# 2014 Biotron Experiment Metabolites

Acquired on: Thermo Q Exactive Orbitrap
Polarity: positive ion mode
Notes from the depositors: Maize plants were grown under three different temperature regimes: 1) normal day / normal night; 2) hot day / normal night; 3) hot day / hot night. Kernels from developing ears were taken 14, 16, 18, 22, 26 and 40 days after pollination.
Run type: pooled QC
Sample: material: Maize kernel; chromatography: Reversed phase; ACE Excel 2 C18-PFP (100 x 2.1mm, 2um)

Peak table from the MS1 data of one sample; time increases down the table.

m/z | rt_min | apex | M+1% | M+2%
91.0281 | 7.11 | 7.5e5 | - | -
110.5224 | 7.12 | 7.1e5 | - | -
171.0655 | 7.12 | 7.6e4 | - | -
89.5073 | 7.13 | 8.4e5 | - | -
355.0999 | 7.13 | 1.6e5 | 14 | -
181.0861 | 7.13 | 1.5e5 | - | -
122.0969 | 7.14 | 2.7e5 | - | -
171.9932 | 7.14 | 9.9e5 | - | -
113.0361 | 7.14 | 9.8e4 | - | -
288.9216 | 7.14 | 8.8e4 | - | -
234.9565 | 7.14 | 8.2e4 | - | -
91.0281 | 7.15 | 7.1e5 | - | -
70.0132 | 7.15 | 4.4e5 | - | -
111.0443 | 7.16 | 1.0e5 | - | -
129.0551 | 7.16 | 9.4e4 | - | -
208.1332 | 7.16 | 1.7e5 | - | -
102.0625 | 7.16 | 1.2e5 | - | -
90.5076 | 7.17 | 1.5e5 | - | -
94.5460 | 7.17 | 1.3e5 | - | -
123.0491 | 7.18 | 5.4e5 | - | -
134.0365 | 7.18 | 1.7e5 | - | -
210.5514 | 7.18 | 1.0e5 | - | -
202.5654 | 7.18 | 8.3e5 | 18 | -
347.1314 | 7.18 | 4.4e5 | 15 | -
342.1762 | 7.18 | 2.6e5 | 13 | -
284.2067 | 7.19 | 9.2e5 | 12 | -
239.1488 | 7.19 | 5.7e5 | 10 | -
256.1757 | 7.19 | 2.9e5 | 10 | -
384.1149 | 7.19 | 9.1e4 | - | -
89.5072 | 7.20 | 8.7e5 | - | -
123.0490 | 7.20 | 4.2e5 | - | -
102.0613 | 7.20 | 1.6e5 | - | -
183.0993 | 7.20 | 1.5e5 | - | -
178.1227 | 7.22 | 1.7e5 | - | -
94.5464 | 7.22 | 1.5e5 | - | -
143.1070 | 7.23 | 1.5e5 | - | -
70.0132 | 7.24 | 4.0e5 | - | -
130.0654 | 7.24 | 1.6e5 | - | -
488.6863 | 7.24 | 7.8e4 | - | -
197.5444 | 7.24 | 8.8e5 | 18 | -
332.1336 | 7.24 | 4.6e5 | 20 | -
337.0895 | 7.24 | 4.1e5 | 15 | -
177.0310 | 7.24 | 3.0e5 | 16 | -
218.0576 | 7.24 | 1.0e5 | - | -
91.0282 | 7.28 | 6.7e5 | - | -
146.0388 | 7.28 | 1.2e5 | - | -
196.0970 | 7.28 | 7.5e4 | - | -
94.5461 | 7.29 | 1.4e5 | - | -
323.0740 | 7.29 | 9.4e4 | - | -
285.5601 | 7.30 | 8.0e4 | - | -
104.0089 | 7.30 | 7.9e4 | - | -
154.9903 | 7.30 | 7.8e5 | - | -
113.0362 | 7.30 | 1.9e5 | - | -
89.5073 | 7.31 | 9.1e5 | - | -
210.1099 | 7.31 | 1.4e5 | - | -
70.0132 | 7.31 | 4.4e5 | - | -
123.0492 | 7.32 | 5.0e5 | - | -
72.0817 | 7.34 | 3.3e5 | - | -
89.5072 | 7.35 | 8.6e5 | - | -
94.5463 | 7.35 | 1.8e5 | - | -
113.0361 | 7.35 | 9.2e4 | - | -
113.0173 | 7.36 | 1.5e5 | - | -
142.9484 | 7.36 | 7.9e4 | - | -
91.0282 | 7.38 | 6.9e5 | - | -
281.1494 | 7.38 | 3.3e5 | 14 | -
146.1178 | 7.39 | 3.9e5 | 10 | -
112.5201 | 7.39 | 9.1e4 | - | -
102.0067 | 7.39 | 1.8e5 | - | -
89.5073 | 7.40 | 9.7e5 | - | -
173.0302 | 7.40 | 1.3e6 | 6 | -
227.9829 | 7.41 | 2.5e5 | - | -
113.0362 | 7.41 | 1.6e5 | - | -
94.5465 | 7.41 | 1.5e5 | - | -
83.5176 | 7.42 | 1.0e5 | - | -
305.1570 | 7.44 | 1.0e6 | 13 | -
328.2326 | 7.44 | 4.3e5 | 20 | -
300.2020 | 7.44 | 5.7e5 | 12 | -
283.1756 | 7.44 | 2.9e5 | 11 | -
91.0252 | 7.44 | 1.1e5 | - | -
91.0282 | 7.45 | 6.7e5 | - | -
136.0621 | 7.45 | 9.1e4 | - | -
223.0128 | 7.45 | 7.8e4 | - | -
307.1656 | 7.48 | 8.6e4 | - | -
89.5072 | 7.48 | 9.7e5 | - | -
70.0132 | 7.48 | 3.9e5 | - | -
94.5463 | 7.48 | 1.6e5 | - | -
225.1100 | 7.50 | 2.2e5 | 13 | -
102.0076 | 7.50 | 1.8e5 | - | -
199.9924 | 7.50 | 8.3e4 | - | -
226.9513 | 7.50 | 7.9e4 | - | -
204.0247 | 7.52 | 7.5e4 | - | -
301.1194 | 7.52 | 9.3e4 | - | -
112.5201 | 7.52 | 8.0e4 | - | -
179.0031 | 7.54 | 1.0e5 | - | -
110.5224 | 7.54 | 8.3e5 | - | -
149.0418 | 7.54 | 2.9e5 | - | -
192.1386 | 7.54 | 2.1e5 | 11 | -
212.0555 | 7.54 | 7.7e4 | - | -
91.0282 | 7.56 | 5.8e5 | - | -
123.0462 | 7.56 | 8.0e4 | - | -
208.0947 | 7.56 | 1.1e5 | - | -
231.1703 | 7.57 | 9.9e4 | - | -
142.0978 | 7.58 | 1.2e5 | - | -
247.5568 | 7.58 | 1.1e5 | - | -
208.0606 | 7.58 | 7.0e5 | 12 | -
287.5363 | 7.58 | 1.3e5 | 20 | -
423.0245 | 7.58 | 1.0e5 | - | -
234.0522 | 7.59 | 1.7e5 | 17 | -
408.0578 | 7.59 | 1.3e5 | - | -
387.1399 | 7.59 | 9.7e4 | - | -
432.0404 | 7.59 | 8.6e4 | - | -
138.0552 | 7.59 | 7.8e4 | - | -
187.5600 | 7.59 | 7.6e4 | - | -
266.0735 | 7.59 | 4.0e5 | 26 | -
162.0551 | 7.59 | 2.1e5 | - | -
227.0437 | 7.59 | 1.7e5 | 20 | -
573.6395 | 7.59 | 1.0e5 | 59 | -
389.0872 | 7.60 | 1.3e6 | 36 | -
233.0332 | 7.60 | 8.2e5 | 24 | -
253.5467 | 7.60 | 6.5e5 | 21 | -
414.0769 | 7.60 | 3.1e5 | 20 | -
213.5395 | 7.60 | 2.9e5 | 20 | -
237.5718 | 7.60 | 2.8e5 | 34 | -
761.2036 | 7.60 | 2.5e5 | 40 | -
454.0654 | 7.60 | 2.2e5 | 25 | -
234.0333 | 7.60 | 1.9e5 | - | -
739.2215 | 7.60 | 1.5e5 | 35 | -
449.0867 | 7.60 | 1.3e5 | - | -
434.0846 | 7.60 | 1.3e5 | - | -
102.0552 | 7.60 | 1.2e5 | - | -
469.0310 | 7.60 | 1.0e5 | - | -
253.5221 | 7.60 | 9.9e4 | - | -
470.0383 | 7.60 | 9.7e4 | - | -
415.1718 | 7.60 | 9.2e4 | - | -
408.0704 | 7.60 | 7.4e4 | - | -
204.5339 | 7.60 | 3.2e5 | 28 | -
217.0587 | 7.60 | 1.8e5 | 28 | -
455.1042 | 7.60 | 9.0e4 | - | -
254.5467 | 7.60 | 8.1e4 | - | -
202.5654 | 7.60 | 7.6e4 | - | -
89.5072 | 7.61 | 7.3e5 | - | -
70.0131 | 7.63 | 3.2e5 | - | -
94.5460 | 7.63 | 1.4e5 | - | -
349.1833 | 7.64 | 4.5e5 | 17 | -
372.2587 | 7.64 | 1.3e5 | 23 | -
327.2013 | 7.64 | 1.1e5 | - | -
344.2282 | 7.64 | 4.3e5 | 17 | -
287.1365 | 7.65 | 4.6e5 | - | -
73.0657 | 7.65 | 1.1e5 | - | -
265.1547 | 7.66 | 5.2e5 | 14 | -
91.0281 | 7.67 | 5.7e5 | - | -
117.0915 | 7.67 | 1.1e5 | - | -
89.5072 | 7.67 | 9.4e5 | - | -
150.1279 | 7.67 | 8.9e4 | - | -
102.0614 | 7.68 | 2.0e5 | - | -
383.0950 | 7.68 | 1.7e5 | 16 | -
200.9914 | 7.68 | 8.7e4 | - | -
123.0555 | 7.68 | 7.8e4 | - | -
180.0995 | 7.68 | 2.7e5 | - | -
241.0603 | 7.68 | 1.7e5 | 26 | -
94.5465 | 7.69 | 1.7e5 | - | -
158.1178 | 7.69 | 1.5e5 | - | -
124.0396 | 7.69 | 9.0e4 | - | -
123.0462 | 7.69 | 1.0e5 | - | -
218.9846 | 7.70 | 2.8e5 | - | -
194.1752 | 7.70 | 2.6e5 | 12 | -
190.5364 | 7.70 | 1.1e5 | - | -
323.0738 | 7.70 | 7.4e4 | - | -
70.0132 | 7.70 | 3.7e5 | - | -
416.1336 | 7.70 | 1.2e5 | - | -
197.9929 | 7.70 | 1.1e5 | - | -
91.0252 | 7.70 | 1.0e5 | - | -
135.0625 | 7.72 | 1.4e5 | - | -
146.1653 | 7.72 | 1.4e5 | - | -
131.1070 | 7.72 | 1.1e5 | - | -
187.5599 | 7.72 | 7.8e4 | - | -
192.0962 | 7.72 | 1.1e5 | - | -
257.1263 | 7.72 | 8.0e4 | - | -
207.1102 | 7.73 | 8.9e5 | - | -
209.1193 | 7.73 | 8.3e5 | - | -
190.0832 | 7.73 | 2.3e5 | - | -
94.5467 | 7.73 | 1.6e5 | - | -
83.5176 | 7.74 | 1.0e5 | - | -
235.1445 | 7.74 | 8.0e4 | - | -
292.0681 | 7.74 | 7.4e4 | - | -
89.5072 | 7.74 | 9.1e5 | - | -
112.5202 | 7.75 | 8.2e4 | - | -
156.0424 | 7.76 | 2.1e5 | - | -
209.5730 | 7.76 | 1.3e5 | 21 | -
102.0080 | 7.77 | 1.8e5 | - | -
73.5324 | 7.77 | 1.1e5 | - | -
124.0395 | 7.77 | 7.8e4 | - | -
123.0408 | 7.78 | 1.1e5 | - | -
70.0132 | 7.80 | 3.7e5 | - | -
111.5223 | 7.80 | 2.3e5 | - | -
215.1256 | 7.80 | 2.0e5 | - | -
199.9924 | 7.80 | 9.1e4 | - | -
158.0967 | 7.80 | 8.7e4 | - | -
112.0185 | 7.81 | 9.6e5 | - | -
89.5073 | 7.81 | 9.4e5 | - | -
